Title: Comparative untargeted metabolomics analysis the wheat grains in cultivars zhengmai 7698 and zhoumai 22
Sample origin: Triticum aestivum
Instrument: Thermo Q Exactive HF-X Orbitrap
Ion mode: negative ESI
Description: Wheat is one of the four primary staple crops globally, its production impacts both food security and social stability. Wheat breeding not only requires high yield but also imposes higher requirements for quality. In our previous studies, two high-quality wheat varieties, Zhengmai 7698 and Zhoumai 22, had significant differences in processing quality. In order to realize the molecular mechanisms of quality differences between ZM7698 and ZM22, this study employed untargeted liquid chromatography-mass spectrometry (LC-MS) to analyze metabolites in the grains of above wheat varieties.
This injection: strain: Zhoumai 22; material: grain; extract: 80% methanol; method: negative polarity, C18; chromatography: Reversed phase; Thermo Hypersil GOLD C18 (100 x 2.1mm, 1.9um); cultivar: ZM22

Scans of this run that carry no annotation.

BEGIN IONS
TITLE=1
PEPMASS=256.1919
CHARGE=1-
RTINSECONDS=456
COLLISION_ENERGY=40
74.0236 999
212.2048 69
256.1920 935
END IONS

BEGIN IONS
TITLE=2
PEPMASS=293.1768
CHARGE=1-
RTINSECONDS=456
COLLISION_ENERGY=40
59.0131 56
89.0233 127
96.9589 157
121.1022 44
157.0111 120
171.1022 123
183.1398 40
195.1386 181
207.1401 45
215.9480 148
221.1543 87
223.1333 130
231.2144 45
235.1702 314
249.1854 96
256.1349 64
263.2018 99
272.9995 43
275.2019 999
293.1791 513
END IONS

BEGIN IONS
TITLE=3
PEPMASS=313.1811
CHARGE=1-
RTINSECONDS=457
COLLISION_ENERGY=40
59.0129 50
74.9898 48
91.0208 168
127.1127 41
141.0922 74
141.1282 42
146.9614 88
155.1452 48
157.0877 133
171.1034 70
174.9569 91
176.9612 131
215.7572 314
244.9851 54
252.9900 40
264.9917 43
272.9998 114
277.2195 53
293.0016 64
295.2311 95
300.9821 95
313.1845 999
END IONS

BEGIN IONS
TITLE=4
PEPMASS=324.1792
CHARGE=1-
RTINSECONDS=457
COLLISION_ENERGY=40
74.0237 807
212.2050 71
256.1921 999
301.0012 380
END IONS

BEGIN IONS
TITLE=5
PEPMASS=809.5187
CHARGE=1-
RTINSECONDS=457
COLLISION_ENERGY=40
91.1271 800
156.8343 893
174.0308 999
198.8641 843
384.8139 816
409.3374 818
END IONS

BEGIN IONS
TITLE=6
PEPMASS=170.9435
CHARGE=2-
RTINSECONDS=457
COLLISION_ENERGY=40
53.3877 66
69.6013 59
86.8611 57
92.9946 314
93.0660 61
102.9557 999
102.9993 81
103.0396 148
104.9947 935
110.9749 125
120.9903 126
123.0054 108
127.0765 128
130.9951 116
142.9916 784
151.0008 119
220.3214 62
220.3624 63
221.7127 100
221.7352 153
282.6326 71
342.1020 70
END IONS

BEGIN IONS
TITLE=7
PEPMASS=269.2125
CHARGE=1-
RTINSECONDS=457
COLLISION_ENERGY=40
132.9793 5
225.2250 10
228.9889 13
248.9987 9
251.2058 8
269.2125 999
END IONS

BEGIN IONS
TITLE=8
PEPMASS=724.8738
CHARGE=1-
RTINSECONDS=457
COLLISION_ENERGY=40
76.9041 242
89.8685 233
168.1750 239
183.0964 230
198.9137 279
216.8746 999
216.9018 920
301.0028 501
466.7589 263
506.7106 246
648.7521 259
708.1798 253
END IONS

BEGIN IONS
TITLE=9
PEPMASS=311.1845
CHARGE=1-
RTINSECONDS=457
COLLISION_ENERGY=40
118.9651 76
146.9603 507
174.9554 999
242.9434 76
243.1968 81
END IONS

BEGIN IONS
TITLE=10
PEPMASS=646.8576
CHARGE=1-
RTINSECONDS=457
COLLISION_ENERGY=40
55.9463 217
75.0321 206
97.1087 197
300.9745 999
301.0164 410
383.4240 226
END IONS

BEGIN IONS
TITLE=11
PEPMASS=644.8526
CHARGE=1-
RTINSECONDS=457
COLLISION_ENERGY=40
84.9350 80
215.0505 999
300.9785 233
611.4879 116
END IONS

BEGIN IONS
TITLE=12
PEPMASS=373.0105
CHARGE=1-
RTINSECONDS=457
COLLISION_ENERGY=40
74.9899 180
91.0210 447
146.9600 719
160.9778 106
166.9939 78
174.9554 999
208.9769 188
225.0090 191
228.9903 145
236.9496 168
248.9978 90
264.9911 172
300.9960 166
304.9120 805
305.1773 330
313.0002 106
327.1518 168
332.9963 86
352.9885 146
357.0144 494
END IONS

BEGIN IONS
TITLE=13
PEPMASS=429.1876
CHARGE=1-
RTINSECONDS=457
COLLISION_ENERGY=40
89.0233 645
112.9844 999
157.0110 618
275.2046 135
278.1158 119
293.2168 365
301.0014 188
314.1238 103
315.1960 97
361.2001 815
368.9822 151
388.9901 160
409.0011 133
END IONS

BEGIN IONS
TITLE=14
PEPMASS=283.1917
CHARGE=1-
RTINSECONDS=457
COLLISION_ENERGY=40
57.0848 52
94.8763 43
121.0655 78
136.9903 49
166.9931 75
169.1600 81
178.9948 42
194.9896 93
214.9305 617
214.9955 118
215.1654 290
216.9921 193
223.0031 63
235.0005 53
239.2017 338
241.1840 52
242.9879 89
254.9876 57
262.9962 114
283.1928 999
END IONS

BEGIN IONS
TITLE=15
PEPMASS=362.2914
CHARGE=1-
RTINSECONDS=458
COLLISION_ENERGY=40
130.9839 188
158.9786 378
214.9403 361
214.9665 543
226.9676 112
257.8268 73
276.2096 239
294.1825 94
294.2152 999
300.9721 159
301.0121 137
316.1966 316
END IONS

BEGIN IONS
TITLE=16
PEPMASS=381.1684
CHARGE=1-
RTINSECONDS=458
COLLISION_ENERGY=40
146.9620 113
157.0872 58
173.0036 40
174.9571 155
176.9613 124
277.1813 47
277.2162 40
295.1949 98
300.9968 155
313.1856 999
313.2425 581
340.9868 73
360.9915 49
363.2576 52
381.1731 419
END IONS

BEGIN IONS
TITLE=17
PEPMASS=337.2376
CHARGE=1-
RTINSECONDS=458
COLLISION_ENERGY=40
269.2123 999
291.1941 362
297.0010 48
300.9970 59
305.2144 65
316.9906 50
335.2260 41
337.2424 212
END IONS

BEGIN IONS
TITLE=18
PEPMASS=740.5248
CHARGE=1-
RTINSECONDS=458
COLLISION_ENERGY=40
78.9579 668
87.9314 93
96.9692 99
131.8583 104
152.9945 566
279.2327 999
281.2481 841
300.9922 618
464.2850 98
497.9680 92
711.5106 146
740.5261 522
END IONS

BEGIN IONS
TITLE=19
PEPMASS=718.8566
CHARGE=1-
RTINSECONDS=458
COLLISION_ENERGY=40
214.0726 999
300.9850 268
591.3765 64
644.9647 72
END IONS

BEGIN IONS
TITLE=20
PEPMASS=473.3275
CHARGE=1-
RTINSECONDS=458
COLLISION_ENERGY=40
109.0658 91
112.9844 331
123.0828 102
159.1685 66
159.1831 79
216.9393 63
269.2163 151
300.9755 225
301.0172 125
337.2038 188
379.2688 219
413.0036 75
432.9950 77
452.9950 112
455.3219 94
473.3316 999
END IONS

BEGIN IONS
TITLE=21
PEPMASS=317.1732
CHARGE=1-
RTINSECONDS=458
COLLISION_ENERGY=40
112.9846 999
180.9725 109
END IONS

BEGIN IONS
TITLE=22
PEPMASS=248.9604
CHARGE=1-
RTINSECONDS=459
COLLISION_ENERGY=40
112.9844 999
END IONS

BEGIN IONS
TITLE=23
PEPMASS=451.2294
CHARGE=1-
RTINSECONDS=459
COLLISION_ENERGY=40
78.9583 293
94.9939 120
110.9748 816
112.9847 805
150.9548 158
152.9952 656
175.7886 118
178.9496 335
178.9649 427
289.0437 151
300.9717 192
301.0031 204
315.2548 999
337.2380 280
383.1917 225
383.2399 814
END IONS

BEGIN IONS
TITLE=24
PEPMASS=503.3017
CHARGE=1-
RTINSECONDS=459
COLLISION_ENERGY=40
56.8959 65
93.1015 56
131.0826 74
214.0747 999
245.9335 55
295.0778 50
300.9958 275
435.3388 116
482.9980 59
END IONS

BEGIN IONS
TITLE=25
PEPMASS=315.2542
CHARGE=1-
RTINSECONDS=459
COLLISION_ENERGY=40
110.9746 24
127.1118 21
141.1276 29
143.1083 6
155.1089 8
157.1242 6
171.1018 16
171.1386 9
178.9500 8
201.1125 9
215.9328 8
215.9593 11
279.2324 14
297.2437 85
313.2390 35
315.2541 999
END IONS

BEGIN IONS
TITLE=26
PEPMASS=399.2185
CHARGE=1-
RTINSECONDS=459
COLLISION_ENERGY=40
58.0023 24
73.9212 22
78.9588 35
92.9283 24
104.8527 26
213.7566 53
213.7809 410
262.9972 27
290.9881 41
300.9860 106
301.2183 348
321.1412 44
323.1556 39
330.9823 50
338.9937 30
349.0026 25
353.1652 318
355.2332 29
378.9932 38
382.7016 28
399.2159 999
END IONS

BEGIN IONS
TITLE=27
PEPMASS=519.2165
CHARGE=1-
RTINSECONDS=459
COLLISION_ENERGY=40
54.0631 225
110.9760 999
112.9859 749
136.0901 226
157.9548 218
165.9125 193
178.9494 429
178.9648 555
182.9931 184
243.1110 236
246.9386 273
300.9641 366
301.0021 559
314.9430 269
315.2584 917
337.2423 286
383.2401 942
439.0017 207
498.9919 234
END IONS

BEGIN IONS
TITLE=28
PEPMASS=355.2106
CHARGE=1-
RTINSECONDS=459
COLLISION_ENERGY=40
55.9571 101
59.0126 658
179.1088 130
190.9912 191
216.0505 950
216.0764 200
218.9845 299
251.0143 106
287.2229 999
300.9992 297
309.2241 134
314.9904 296
334.9953 174
355.2118 486
END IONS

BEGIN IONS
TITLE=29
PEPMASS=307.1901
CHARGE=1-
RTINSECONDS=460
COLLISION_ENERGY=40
102.9557 999
112.9847 134
170.9436 84
239.2048 58
266.9911 95
286.9989 44
300.9797 99
307.1893 448
END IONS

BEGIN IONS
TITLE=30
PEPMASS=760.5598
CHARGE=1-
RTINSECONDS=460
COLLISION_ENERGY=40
143.9830 211
300.9965 999
396.8943 218
433.7459 273
487.8203 260
528.2206 225
565.4596 261
626.9857 253
750.2095 273
END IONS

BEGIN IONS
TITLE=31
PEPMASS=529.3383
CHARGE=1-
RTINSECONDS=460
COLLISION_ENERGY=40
52.0656 147
59.0130 287
71.0132 163
155.0595 164
158.9179 186
213.7601 215
213.7896 217
221.7561 285
301.0022 358
352.4043 180
431.1848 181
509.0149 179
529.3391 999
END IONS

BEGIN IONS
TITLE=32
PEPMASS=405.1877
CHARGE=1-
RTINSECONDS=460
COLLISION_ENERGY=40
108.9935 71
112.9846 353
214.2561 999
240.9904 103
261.9513 70
269.2162 228
277.7022 70
281.0054 76
300.9687 121
301.0102 204
337.2027 228
337.2386 142
340.2965 68
364.9935 97
384.9984 73
END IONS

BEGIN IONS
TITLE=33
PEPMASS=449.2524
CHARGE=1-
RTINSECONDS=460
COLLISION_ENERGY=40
78.9584 201
146.9615 137
152.9951 422
174.9573 217
176.9625 77
181.1257 113
199.1357 88
214.0814 999
220.2335 83
233.0513 70
287.0741 69
300.9995 283
313.1864 87
317.1719 338
381.2297 104
409.0063 81
END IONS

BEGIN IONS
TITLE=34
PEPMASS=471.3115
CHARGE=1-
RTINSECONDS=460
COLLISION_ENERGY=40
52.9834 117
63.9867 132
109.0652 276
129.9504 111
178.9768 122
195.8810 119
215.9026 629
215.9297 530
300.9692 169
301.0019 234
411.2985 208
427.3279 381
471.3115 999
END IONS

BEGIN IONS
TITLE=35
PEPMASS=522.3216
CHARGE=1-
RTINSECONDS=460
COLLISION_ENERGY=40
78.9584 98
112.9844 999
113.9894 271
172.8441 60
180.9745 91
181.9779 98
202.9515 63
216.2462 607
224.0713 87
248.9647 241
249.9677 228
279.2371 84
297.2437 692
300.9766 100
301.0106 89
317.9560 87
522.3206 801
END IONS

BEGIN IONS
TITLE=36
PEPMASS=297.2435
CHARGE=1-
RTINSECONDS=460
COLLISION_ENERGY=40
74.0445 59
92.9280 162
132.9817 184
149.0107 117
160.9778 314
183.0142 191
184.0210 65
190.9936 68
197.0305 166
203.8443 67
216.2195 189
216.2643 112
216.9947 57
221.7513 74
228.9690 83
228.9930 236
235.2104 174
248.9984 105
256.9855 134
276.9945 249
279.2003 119
297.2479 999
END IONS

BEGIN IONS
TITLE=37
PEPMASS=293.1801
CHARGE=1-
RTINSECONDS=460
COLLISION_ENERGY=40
59.0130 39
79.9562 118
80.9644 35
89.0232 277
96.9589 326
112.9855 40
113.0971 42
121.1022 57
157.0108 194
171.1022 169
185.1195 34
195.1409 84
221.1577 67
223.1357 50
231.2132 35
235.1708 128
249.1897 40
249.2235 39
252.9926 72
272.9994 46
275.2016 617
293.1812 999
END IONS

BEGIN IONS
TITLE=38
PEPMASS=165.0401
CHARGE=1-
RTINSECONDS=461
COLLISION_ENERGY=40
74.9896 71
136.9314 142
149.0087 999
165.0401 301
END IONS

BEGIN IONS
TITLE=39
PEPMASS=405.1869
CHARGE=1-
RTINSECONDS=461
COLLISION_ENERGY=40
112.9857 170
132.1651 52
213.7591 999
240.9909 113
252.9981 55
269.2158 112
300.9872 242
337.2046 139
337.2433 71
365.0100 91
384.9945 67
END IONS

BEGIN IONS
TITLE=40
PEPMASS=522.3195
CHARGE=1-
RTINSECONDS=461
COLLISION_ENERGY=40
67.9748 51
78.9584 53
112.9846 999
113.9883 284
141.0697 56
180.9737 125
181.9762 77
224.0731 61
248.9640 209
249.9634 290
279.2356 77
297.2433 578
300.9740 131
301.0125 114
316.9501 77
317.9558 114
402.2477 55
515.1389 57
522.3197 505
END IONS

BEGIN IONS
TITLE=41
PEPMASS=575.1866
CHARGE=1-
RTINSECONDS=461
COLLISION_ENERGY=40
127.9067 163
166.9246 296
174.9568 401
300.9961 999
303.7101 191
333.2945 197
507.2051 581
514.2635 184
555.3361 212
END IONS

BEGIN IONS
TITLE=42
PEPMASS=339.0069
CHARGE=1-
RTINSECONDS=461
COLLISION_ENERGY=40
96.9598 318
183.0134 172
215.1778 999
215.2025 217
232.9861 99
234.7560 105
251.2038 152
271.2313 334
278.9876 220
290.9892 185
298.9962 167
300.9945 329
319.0067 127
END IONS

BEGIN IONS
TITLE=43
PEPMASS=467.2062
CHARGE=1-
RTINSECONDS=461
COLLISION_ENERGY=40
55.9971 84
183.1129 76
215.2436 999
261.8054 85
262.9971 180
301.0052 208
301.2162 519
330.9847 125
353.1710 183
398.9759 108
399.2184 942
467.2047 635
END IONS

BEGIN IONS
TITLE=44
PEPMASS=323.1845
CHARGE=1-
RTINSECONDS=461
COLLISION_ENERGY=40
78.9580 94
116.9159 70
178.9935 122
186.9403 249
188.9512 87
215.0154 999
216.9908 175
235.0019 166
237.1512 103
242.9894 101
252.9916 105
254.9294 189
254.9911 94
255.1968 456
262.9940 115
272.1703 95
298.0989 101
301.0086 149
302.9914 291
305.2149 131
323.1878 341
END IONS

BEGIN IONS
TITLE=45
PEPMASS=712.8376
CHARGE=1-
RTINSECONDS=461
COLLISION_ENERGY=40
73.0330 82
107.9185 81
137.1472 66
174.8031 76
215.0564 999
300.9829 270
376.0896 88
452.2856 91
592.5316 86
END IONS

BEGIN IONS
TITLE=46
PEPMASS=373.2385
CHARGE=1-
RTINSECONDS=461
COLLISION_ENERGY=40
91.0215 81
146.9605 441
174.9555 503
208.9774 55
214.9908 50
215.0262 121
215.0682 144
225.0087 84
228.9907 62
236.9503 98
248.9997 78
266.9904 51
292.9892 53
301.0107 49
301.2177 181
304.9130 355
305.1726 197
327.1542 54
332.9963 73
352.9910 111
357.0195 161
373.2393 999
END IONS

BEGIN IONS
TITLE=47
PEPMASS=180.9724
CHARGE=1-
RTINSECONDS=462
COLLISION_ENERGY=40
112.9844 999
149.0087 64
END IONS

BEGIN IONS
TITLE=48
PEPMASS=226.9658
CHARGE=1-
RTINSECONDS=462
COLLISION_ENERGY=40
70.9982 56
86.9935 89
102.9876 138
114.9878 179
130.9826 856
140.9959 46
142.9934 63
158.9777 999
163.0005 76
178.9916 107
181.0739 64
206.9893 80
216.2413 206
END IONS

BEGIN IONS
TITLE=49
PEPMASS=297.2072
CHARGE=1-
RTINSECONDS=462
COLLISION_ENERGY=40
92.9272 74
102.9564 53
118.0572 32
132.9812 107
147.9952 32
149.0097 42
160.9751 213
166.9257 48
182.1212 30
183.0108 181
188.9981 38
197.0294 108
214.8452 131
214.8712 312
228.9673 41
228.9904 75
235.2067 441
248.9984 72
256.9826 186
276.9945 176
279.1960 251
297.2103 999
END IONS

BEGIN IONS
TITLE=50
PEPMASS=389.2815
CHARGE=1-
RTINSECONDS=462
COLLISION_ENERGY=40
190.9178 44
215.8395 388
215.8654 67
247.2073 291
290.2182 143
300.9714 54
301.0067 75
369.0057 49
389.2796 999
END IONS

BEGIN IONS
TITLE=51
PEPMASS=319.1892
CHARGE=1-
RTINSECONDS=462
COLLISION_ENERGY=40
112.9846 360
114.9888 249
180.9748 33
182.9475 32
182.9781 51
213.8481 183
213.8743 291
214.9944 43
238.9956 29
251.1686 26
251.2018 64
269.1545 30
270.8786 25
271.1711 62
278.9910 105
290.9901 63
296.9580 27
298.9976 119
300.9866 137
319.1895 999
END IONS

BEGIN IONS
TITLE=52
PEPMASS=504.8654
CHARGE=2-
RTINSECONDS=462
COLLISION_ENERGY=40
76.3796 138
79.9567 321
96.9594 213
99.3179 137
146.9620 239
164.9261 999
174.9573 547
213.7718 147
213.8105 316
213.8517 943
213.8893 270
213.9259 134
221.7319 379
221.7548 229
221.7898 150
232.9179 488
242.9449 175
279.2338 745
300.9049 353
300.9930 321
368.8929 183
425.0061 141
END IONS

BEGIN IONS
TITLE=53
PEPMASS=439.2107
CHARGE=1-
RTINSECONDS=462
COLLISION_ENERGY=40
115.0034 106
166.9255 193
174.9564 134
234.9166 115
247.8588 71
280.8612 79
300.9894 574
330.9832 85
344.0215 78
403.1850 75
419.0022 127
439.2100 999
END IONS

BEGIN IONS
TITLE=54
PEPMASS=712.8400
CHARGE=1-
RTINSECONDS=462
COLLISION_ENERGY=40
70.0531 186
154.8030 217
216.2734 999
300.9851 535
436.4001 212
460.0587 208
618.2996 210
END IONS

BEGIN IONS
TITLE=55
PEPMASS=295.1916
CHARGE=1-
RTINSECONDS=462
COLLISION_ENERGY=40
86.9932 43
102.9881 63
114.9877 155
130.9826 482
136.9329 45
158.9778 966
164.9283 56
178.9942 47
226.9689 171
226.9933 41
251.2019 115
254.9887 55
266.9893 45
277.1854 348
277.2209 98
295.1952 999
END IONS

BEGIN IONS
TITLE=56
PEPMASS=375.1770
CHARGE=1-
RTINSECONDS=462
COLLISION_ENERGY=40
102.9557 999
112.9846 209
170.9454 106
238.9323 202
239.2030 43
300.9771 205
307.1895 491
314.9885 62
355.0010 62
END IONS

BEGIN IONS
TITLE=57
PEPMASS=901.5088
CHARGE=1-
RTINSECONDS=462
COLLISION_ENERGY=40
90.3614 104
96.4441 95
185.7403 98
213.0132 104
216.4118 999
300.9783 162
809.4465 109
END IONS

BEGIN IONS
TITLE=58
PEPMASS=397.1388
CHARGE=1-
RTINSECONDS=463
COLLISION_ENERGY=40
51.0022 42
69.0478 39
90.9332 149
96.9600 77
146.9244 151
167.0870 273
171.0355 45
171.1061 44
192.9311 159
213.8923 706
213.9172 95
240.9921 59
267.9355 53
288.9941 55
290.9909 60
301.0027 176
316.9865 58
351.1744 100
357.0039 64
376.9968 82
381.1133 65
397.1387 999
END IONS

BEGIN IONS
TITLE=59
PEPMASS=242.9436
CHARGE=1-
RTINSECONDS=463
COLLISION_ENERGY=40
118.9652 150
146.9603 726
174.9555 999
END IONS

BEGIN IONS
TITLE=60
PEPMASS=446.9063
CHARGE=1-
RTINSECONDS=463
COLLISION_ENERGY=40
118.9652 41
146.9603 457
174.9555 999
242.9435 436
300.9937 69
310.9319 68
END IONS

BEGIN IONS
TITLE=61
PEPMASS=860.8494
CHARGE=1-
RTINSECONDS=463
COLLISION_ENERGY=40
87.9705 79
111.0558 74
131.1377 78
213.8354 999
213.8614 434
213.8821 81
244.2802 80
297.1520 78
300.9901 391
387.8295 91
525.4122 81
820.1957 98
END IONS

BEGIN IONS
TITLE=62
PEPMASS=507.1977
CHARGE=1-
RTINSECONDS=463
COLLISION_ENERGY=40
115.0034 129
166.9256 238
174.9572 118
234.9141 144
299.2060 129
300.9818 972
416.3661 115
421.2086 165
439.2184 442
467.0188 151
482.7939 119
489.1910 129
507.1993 999
END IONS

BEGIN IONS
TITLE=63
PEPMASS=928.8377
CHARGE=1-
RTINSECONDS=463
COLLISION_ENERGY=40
154.8524 75
215.2162 999
300.9956 293
374.8802 78
END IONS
